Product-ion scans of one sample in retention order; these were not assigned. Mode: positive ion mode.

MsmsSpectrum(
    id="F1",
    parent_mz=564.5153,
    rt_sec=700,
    data=[(107.9678,85),(111.1111,85),(148.9974,85),(149.0241,125),(158.0550,95),(213.1653,106),(226.9606,84),(261.1700,95),(265.2623,80),(271.2821,82),(284.2937,162),(287.3088,82),(309.3325,98),(315.1949,85),(326.1327,79),(336.1556,100),(373.2036,87),(380.2289,104),(395.4125,101),(433.3696,82),(441.3759,129),(508.5804,143),(509.5898,88),(520.5756,117),(520.6191,87),(530.5220,164),(550.0046,80),(564.5156,999)]
)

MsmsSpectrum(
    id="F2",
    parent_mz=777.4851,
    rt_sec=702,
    data=[(58.0381,154),(125.0898,146),(146.9807,140),(149.0168,130),(158.9609,174),(184.0748,146),(186.1012,164),(206.9427,156),(223.8093,187),(232.1314,148),(233.0742,154),(265.2656,304),(310.2421,148),(324.2830,130),(329.3317,154),(465.2815,135),(494.5714,135),(508.5829,229),(521.2096,148),(539.5873,161),(572.5750,169),(606.4122,161),(641.5132,999),(642.5190,497),(645.5519,140),(660.6098,159),(677.5492,140),(758.7778,135)]
)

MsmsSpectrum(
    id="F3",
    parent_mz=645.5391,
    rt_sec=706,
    data=[(117.0939,147),(125.9850,188),(193.2043,150),(226.9604,134),(251.1898,155),(252.2526,124),(260.1684,145),(264.2704,160),(282.2792,132),(295.1441,150),(310.3153,129),(313.1757,150),(325.1818,155),(352.3259,160),(388.2745,121),(395.1671,145),(450.3194,139),(466.8516,237),(474.2290,145),(495.5616,188),(557.4316,119),(561.2913,139),(589.4736,150),(597.4919,126),(633.5823,168),(642.6187,150),(643.3713,137),(645.5404,999)]
)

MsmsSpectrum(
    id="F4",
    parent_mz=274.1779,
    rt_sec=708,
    data=[(104.0466,108),(107.0608,95),(146.0637,111),(146.9926,92),(147.0654,244),(148.0858,87),(149.0312,93),(150.1081,98),(158.0648,97),(172.0850,116),(174.0541,106),(175.0616,999),(175.1020,98),(176.0640,100),(178.0524,90),(187.1111,97),(188.0700,190),(189.1149,95),(190.1089,115),(193.1734,90),(202.0862,313),(220.0809,97),(230.1126,95),(230.1393,342),(231.1371,226),(232.2069,123),(272.1436,92),(274.1777,657)]
)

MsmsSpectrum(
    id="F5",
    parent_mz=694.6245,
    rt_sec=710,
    data=[(130.0919,95),(137.0823,92),(170.1349,103),(180.1059,115),(198.8677,105),(225.1534,119),(240.2723,97),(264.2625,88),(265.2783,119),(275.0929,125),(301.1436,121),(309.2658,95),(339.2894,111),(363.3011,95),(366.2090,113),(369.3425,111),(406.3485,99),(407.3589,86),(454.5066,119),(467.5520,88),(523.6125,123),(538.5964,92),(554.0111,101),(564.6258,93),(579.5206,93),(691.5957,93),(692.6239,93),(694.6262,999)]
)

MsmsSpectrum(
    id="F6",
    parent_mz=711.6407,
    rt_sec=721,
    data=[(104.1302,35),(133.0886,44),(135.0010,43),(148.9785,39),(156.8534,36),(193.0063,36),(205.1089,46),(206.1208,37),(232.8961,39),(235.2865,69),(258.1506,64),(260.1649,999),(261.1683,242),(262.1490,39),(262.1734,117),(303.9143,51),(377.2401,43),(432.3538,36),(453.4844,67),(455.5079,39),(462.4107,39),(522.5997,40),(538.5931,52),(557.7159,36),(575.5338,62),(641.5304,51),(645.5846,36),(709.6501,59)]
)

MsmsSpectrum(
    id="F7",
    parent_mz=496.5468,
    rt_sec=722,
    data=[(120.9851,40),(135.0012,49),(145.0191,38),(198.2191,36),(239.1473,41),(240.2723,109),(254.2863,120),(258.2854,74),(259.2858,38),(268.3032,120),(272.2983,51),(272.3262,34),(273.3039,41),(289.1324,36),(295.1664,52),(355.1357,47),(375.1663,35),(401.0869,39),(452.4853,53),(453.4937,80),(454.4984,88),(478.5337,89),(479.5365,53),(487.4824,41),(492.5866,37),(494.5674,999),(494.6822,46),(496.5456,766)]
)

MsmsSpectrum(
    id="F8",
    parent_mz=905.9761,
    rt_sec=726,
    data=[(98.9807,124),(135.0382,128),(148.9811,109),(216.9228,124),(217.9495,131),(226.9557,124),(274.8802,133),(295.1015,118),(306.8185,137),(314.2020,161),(359.0308,118),(433.3056,107),(449.8372,109),(452.4937,155),(453.4936,139),(454.5000,999),(455.5042,231),(456.4967,113),(498.5337,113),(522.5953,281),(523.6017,109),(589.4813,141),(599.9712,120),(605.4777,161),(607.4976,118),(607.6102,113),(686.1948,115),(900.1464,131)]
)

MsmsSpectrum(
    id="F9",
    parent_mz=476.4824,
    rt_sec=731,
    data=[(130.0945,84),(135.0007,163),(148.9830,127),(153.0820,146),(156.0028,113),(162.1067,92),(166.0916,121),(167.0717,130),(205.0516,127),(216.9199,132),(223.0936,150),(248.0218,107),(268.3016,105),(269.2988,98),(270.3273,132),(273.1025,146),(302.2871,82),(311.3044,111),(343.2182,130),(403.2261,84),(417.3660,119),(421.1634,86),(427.2717,96),(429.3200,84),(430.3423,96),(431.2995,127),(437.3144,82),(476.4821,999)]
)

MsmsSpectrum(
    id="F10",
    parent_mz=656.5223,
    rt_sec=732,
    data=[(104.1035,101),(118.0898,145),(125.1365,101),(148.0599,126),(184.0245,124),(207.1230,105),(216.9284,126),(236.2379,99),(244.9351,99),(261.0865,97),(301.1508,97),(309.1228,136),(315.0114,103),(327.0452,108),(374.3026,110),(409.0501,101),(419.1135,145),(523.6079,122),(525.2199,122),(534.5311,101),(540.3973,101),(588.5328,999),(588.6555,153),(589.5360,294),(601.3177,101),(653.6395,124),(654.6340,101),(654.6769,126)]
)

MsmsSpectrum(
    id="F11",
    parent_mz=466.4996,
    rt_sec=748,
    data=[(136.0052,119),(139.1081,142),(151.1676,86),(158.9765,129),(165.1148,105),(186.1018,86),(198.9611,158),(214.8292,86),(223.0613,105),(223.0881,107),(228.2358,98),(229.0714,127),(239.1500,113),(253.2618,125),(273.1096,105),(307.1454,111),(322.2613,127),(333.3091,113),(343.1720,115),(345.1670,123),(355.3711,111),(396.3116,94),(461.9404,111),(463.2957,168),(463.4583,92),(464.1176,96),(464.5287,90),(466.5027,999)]
)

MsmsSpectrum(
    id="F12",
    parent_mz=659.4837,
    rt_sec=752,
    data=[(97.1027,96),(109.1068,114),(124.0848,134),(152.0801,130),(169.0893,94),(173.1508,134),(205.1140,161),(243.1497,123),(261.1765,121),(333.2719,114),(341.0717,114),(347.3187,99),(361.1830,134),(382.0880,128),(416.2253,99),(489.5583,128),(508.5764,110),(522.6045,150),(527.4089,101),(570.5604,94),(574.6414,96),(591.4931,999),(592.4971,513),(592.5908,94),(593.5058,164),(613.5703,175),(656.6906,119),(657.5767,107)]
)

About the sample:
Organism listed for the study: Pseudomonas aeruginosa group
Mass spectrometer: maXis
Health: cystic fibrosis
Setting: pH 5.5
Material: sputum culture in artificial CF medium
Study: WinCF pH Experiments
